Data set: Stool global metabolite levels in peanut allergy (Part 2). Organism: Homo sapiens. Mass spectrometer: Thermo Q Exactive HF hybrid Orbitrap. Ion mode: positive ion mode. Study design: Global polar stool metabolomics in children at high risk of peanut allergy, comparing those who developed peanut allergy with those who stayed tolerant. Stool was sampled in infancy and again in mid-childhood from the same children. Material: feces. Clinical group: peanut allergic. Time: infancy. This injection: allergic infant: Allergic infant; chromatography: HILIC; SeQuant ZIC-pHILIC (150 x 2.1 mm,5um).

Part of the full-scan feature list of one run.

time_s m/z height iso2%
244 264.1440 3.2e5 -
245 522.2474 4.8e5 -
245 341.0818 4.5e5 -
245 375.1322 3.1e5 -
247 100.0398 8.2e5 -
247 508.3657 7.2e5 -
247 509.3670 3.4e5 -
247 82.0657 1.7e5 -
248 508.3615 8.3e5 -
248 99.8387 7.3e5 -
248 426.1972 5.3e5 -
248 70.6954 2.2e5 -
248 96.2226 2.0e5 -
248 121.7822 1.8e5 -
248 199.8126 1.7e5 -
248 86.3602 1.7e5 -
250 288.1911 5.8e5 -
250 151.0968 5.5e5 -
250 100.0965 4.4e5 -
250 122.0579 3.9e5 -
250 393.2127 3.7e5 -
250 99.8576 3.7e5 -
250 130.0867 3.4e5 -
250 100.0527 2.8e5 -
250 107.8760 2.5e5 -
250 142.1058 1.4e5 -
252 199.1940 9.7e5 -
252 100.0402 9.4e5 -
252 200.1416 7.6e5 -
252 100.3146 6.7e5 -
252 100.1126 6.6e5 -
252 100.1119 6.4e5 -
252 168.1235 5.5e5 -
252 318.2036 5.1e5 -
252 100.0612 4.8e5 -
252 100.0599 4.4e5 -
252 242.1490 3.9e5 -
252 211.1078 3.7e5 -
252 110.0605 3.4e5 -
252 100.0623 3.1e5 -
